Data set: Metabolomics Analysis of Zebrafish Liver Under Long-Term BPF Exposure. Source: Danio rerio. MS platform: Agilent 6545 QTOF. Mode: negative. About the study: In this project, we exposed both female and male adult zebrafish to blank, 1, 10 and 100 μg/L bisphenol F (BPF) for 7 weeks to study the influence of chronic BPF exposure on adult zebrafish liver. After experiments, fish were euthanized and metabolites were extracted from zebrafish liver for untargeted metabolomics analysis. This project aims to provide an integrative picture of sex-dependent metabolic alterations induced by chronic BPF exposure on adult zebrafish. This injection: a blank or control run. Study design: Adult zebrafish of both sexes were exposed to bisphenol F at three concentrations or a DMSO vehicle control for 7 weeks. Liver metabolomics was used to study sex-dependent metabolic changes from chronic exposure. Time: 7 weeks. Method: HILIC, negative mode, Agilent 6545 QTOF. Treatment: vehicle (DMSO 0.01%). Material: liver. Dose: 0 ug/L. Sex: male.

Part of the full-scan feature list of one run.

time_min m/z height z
6.11 115.0 9.7e2 -
6.14 300.0 5.2e3 1
6.16 624.1 4.8e2 -
6.19 124.0 1.7e5 1
6.19 318.1 1.5e3 -
6.19 171.0 1.1e3 -
6.19 874.1 5.4e2 -
6.19 999.1 4.1e2 -
6.21 249.0 9.3e3 1
6.21 80.0 3.6e3 1
6.21 499.1 9.1e2 -
6.21 168.0 5.7e2 -
6.23 749.1 5.2e2 -
6.34 808.1 9.1e2 -
6.34 403.6 7.1e2 -
6.34 279.1 6.2e2 -
6.36 298.0 5.0e3 1
6.38 376.0 6.5e2 -
6.38 271.0 6.1e2 -
6.43 270.1 4.8e2 -
6.43 165.0 3.9e2 -
6.46 154.1 4.0e3 1
6.46 319.0 3.0e3 1
6.46 293.2 4.1e2 -
6.48 145.1 2.5e4 1
6.48 291.1 9.8e2 -
6.48 313.1 8.5e2 -
6.48 127.1 7.6e2 -
6.48 128.0 3.7e2 -
6.49 195.1 2.2e3 -
6.53 165.0 4.4e2 -
6.53 173.0 3.9e2 -
6.53 157.1 3.6e2 -
6.54 85.0 4.6e2 -
6.56 131.0 5.2e3 -
6.56 305.0 1.1e3 -
6.56 124.0 8.9e2 -
6.56 113.0 4.7e2 -
6.56 114.0 4.1e2 -
6.58 487.2 7.7e2 -
6.58 337.1 7.0e2 -
6.58 205.0 6.6e2 -
6.58 87.0 4.0e2 -
6.61 473.2 1.1e3 -
6.62 129.0 7.3e2 -
6.64 191.0 1.7e3 -
6.64 664.1 1.5e3 1
6.64 179.1 7.6e2 -
6.66 161.0 2.7e3 -
6.67 173.0 5.9e3 -
6.67 341.1 1.1e3 -
6.67 154.9 1.0e3 -
6.67 232.9 9.3e2 -
6.67 286.1 6.4e2 -
6.67 446.2 3.6e2 -
6.69 104.0 2.0e3 -
6.69 278.0 6.5e2 -
6.69 209.0 6.5e2 -
6.71 208.9 4.0e2 -
6.72 236.0 5.5e2 -
6.72 157.1 3.7e2 -
6.74 175.0 8.9e2 -
6.74 173.0 5.8e2 -
6.74 132.0 3.8e2 -
6.76 346.1 4.1e3 1
6.77 266.9 1.4e3 -
6.77 453.1 6.6e2 -
6.77 362.9 4.1e2 -
6.79 111.0 2.8e3 -
6.79 79.0 1.7e3 -
6.79 189.0 1.6e3 -
6.79 157.1 3.8e2 -
6.81 418.1 6.7e2 -
6.81 188.1 4.1e2 -
6.82 306.1 3.4e4 1
6.82 131.1 5.9e2 -
6.84 613.2 4.9e2 -
6.86 488.2 2.7e3 1
6.89 540.1 1.3e3 1
6.89 102.1 1.2e3 -
6.91 662.1 5.0e3 1
6.91 214.0 4.6e2 -
6.91 293.2 4.2e2 -
6.92 146.0 3.2e4 1
6.92 267.1 8.0e2 -
6.94 174.0 4.5e3 -
6.94 91.0 1.6e3 -
6.94 281.0 8.9e2 -
6.94 128.0 8.1e2 -
6.96 320.0 1.8e3 -
6.99 174.0 4.2e3 -
7.02 116.9 9.4e2 -
7.04 173.0 5.6e3 -
7.04 232.9 7.5e2 -
7.06 132.0 1.3e4 -
7.07 88.0 5.8e2 -
7.09 179.1 1.3e3 -
7.09 175.0 4.2e2 -
7.09 134.0 3.9e2 -
7.12 154.9 1.1e3 -
7.12 97.0 1.0e3 -
7.12 244.1 8.1e2 -
7.12 168.0 7.9e2 -
7.12 103.0 7.2e2 -
7.14 84.0 6.4e3 -
7.14 154.1 1.1e3 -
7.17 117.0 1.2e3 -
7.19 194.9 1.3e3 -
7.19 166.1 4.2e2 -
7.21 171.0 3.0e3 -
7.21 327.0 5.6e2 -
7.25 91.0 1.7e3 -
7.25 323.0 8.6e2 -
7.27 145.0 1.1e4 1
7.27 101.0 2.3e3 -
7.27 319.0 3.7e2 -
7.30 193.0 4.7e2 -
7.32 503.2 3.1e3 1
7.32 161.0 1.3e3 -
7.34 83.0 7.4e2 -
7.35 341.1 1.6e3 -
7.39 606.1 3.1e3 1
7.39 91.0 1.7e3 -
7.42 210.0 6.5e2 -
7.44 191.0 3.7e2 -
7.45 347.0 3.8e3 1
7.45 426.0 2.1e3 -
7.45 425.1 4.8e2 -
7.47 229.0 8.6e2 -
7.47 307.0 4.1e2 -
7.49 613.1 4.8e2 -
7.57 255.2 1.0e3 -
7.57 237.0 1.0e3 -
7.57 333.1 6.5e2 -
7.57 124.0 6.2e2 -
7.57 202.0 5.8e2 -
7.59 91.0 1.6e3 -
7.60 115.0 3.0e3 -
7.60 106.0 4.4e2 -
7.64 133.0 6.1e4 1
7.64 97.0 3.4e3 -
7.64 207.0 1.2e3 -
7.64 79.0 1.1e3 -
7.65 153.0 1.9e3 -
7.65 194.9 6.1e2 -
7.65 89.0 5.0e2 -
7.65 71.0 4.7e2 -
7.69 97.0 3.1e3 -
7.69 174.9 1.0e3 -
7.70 85.0 3.8e2 -
7.72 259.0 2.0e3 -
7.72 252.9 7.5e2 -
7.75 91.0 1.5e3 -
7.75 337.0 3.9e2 -
7.77 115.1 4.7e2 -
7.77 330.9 3.9e2 -
7.84 367.0 3.7e2 -
7.85 289.0 1.8e3 -
7.85 163.0 8.9e2 -
7.87 565.0 3.1e3 1
7.88 665.2 1.9e3 1
7.95 169.0 6.6e3 -
7.98 185.0 7.2e2 -
8.00 362.1 4.8e2 -
8.02 232.9 3.8e2 -
8.03 506.0 2.0e3 -
8.03 149.0 4.1e2 -
8.03 154.9 3.6e2 -
8.05 173.0 2.0e3 -
8.10 139.0 6.5e2 -
8.10 337.0 3.9e2 -
8.12 97.0 4.4e3 -
8.12 259.0 2.7e3 -
8.12 89.0 6.9e2 -
8.12 270.9 4.9e2 -
8.15 91.0 1.5e3 -
8.15 173.0 3.8e2 -
8.22 371.5 6.7e2 -
8.23 744.1 4.2e2 -
8.37 188.9 3.6e2 -
8.38 101.0 3.6e3 -
8.38 145.0 8.7e2 -
8.38 123.0 5.2e2 -
8.45 91.0 1.4e3 -
8.50 117.0 1.4e4 -
8.50 161.0 4.2e3 -
8.50 198.9 9.6e2 -
8.50 154.9 7.9e2 -
8.50 75.0 4.1e2 -
8.51 73.0 4.4e3 -
8.51 220.9 5.6e2 -
8.51 162.9 4.4e2 -
8.55 138.9 9.1e2 -
8.56 182.9 8.1e2 -
8.65 101.0 9.1e3 -
8.66 145.0 1.6e3 -
8.66 123.0 1.6e3 -
8.66 167.0 8.4e2 -
8.68 188.9 4.3e2 -
8.73 97.0 3.7e2 -
8.75 91.0 1.5e3 -
8.90 194.9 6.9e2 -
8.91 91.0 1.4e3 -
8.91 579.0 5.4e2 -
8.95 145.1 5.5e2 -
9.03 133.0 4.3e2 -
9.05 173.1 5.8e2 -
9.13 97.0 4.3e2 -
9.28 320.1 4.8e2 -
9.41 97.0 3.6e2 -
9.94 97.0 5.3e2 -
10.02 232.9 7.4e2 -
10.07 173.0 4.3e3 1
10.09 97.0 5.4e2 -
10.24 77.0 7.4e2 -
10.54 293.2 3.9e2 -
10.90 154.9 1.0e3 -
10.92 97.0 4.3e2 -
11.30 97.0 4.4e2 -
11.53 115.1 3.6e2 -
12.16 115.1 3.7e2 -
12.26 293.2 3.8e2 -
12.43 97.0 4.2e2 -
12.89 105.9 5.1e2 -
13.57 115.1 3.7e2 -
13.89 97.0 1.0e3 -
13.92 191.0 1.0e3 -
14.00 175.0 3.4e3 -
14.09 156.9 5.6e2 -
15.96 293.2 4.6e2 -
16.01 173.0 4.6e3 -
16.01 337.9 2.3e3 -
16.01 233.0 6.9e2 -
16.03 249.0 4.3e4 -
16.08 119.0 4.1e4 -
16.08 966.0 6.1e3 1
16.26 984.0 3.6e2 -
16.78 119.0 1.5e4 -
16.86 119.0 1.4e4 -
16.98 85.0 3.8e2 -
17.01 246.0 3.7e2 -
17.06 119.0 1.4e4 -
17.31 119.0 1.4e4 -
17.49 119.0 1.4e4 -
17.56 119.0 1.3e4 -
18.04 119.0 1.3e4 -
18.33 85.0 4.6e2 -
18.36 119.0 1.3e4 -
18.55 119.0 1.2e4 -
18.65 119.0 1.2e4 -
18.85 119.0 1.3e4 -
18.85 491.0 3.9e2 -
18.91 196.0 4.0e2 -
19.01 119.0 1.3e4 -
19.25 119.0 1.2e4 -
19.36 119.0 1.2e4 -
19.61 85.0 3.7e2 -
19.71 119.0 1.2e4 -
20.01 119.0 1.3e4 -
20.21 119.0 1.2e4 -
20.46 445.0 4.4e2 -
20.61 85.0 3.7e2 -
20.78 281.0 3.7e2 -
20.93 119.0 1.2e4 -
21.05 119.0 1.2e4 -
21.16 119.0 1.2e4 -
21.40 119.0 1.2e4 -
21.45 103.0 4.2e2 -
21.66 119.0 1.2e4 -
21.83 119.0 1.1e4 -
22.30 119.0 1.2e4 -
22.50 281.0 3.6e2 -
22.57 119.0 1.2e4 -
22.67 119.0 1.2e4 -
23.07 119.0 1.2e4 -
23.18 119.0 1.1e4 -
23.25 119.0 1.2e4 -
23.52 119.0 1.2e4 -
23.67 103.0 3.6e2 -
23.73 119.0 1.2e4 -
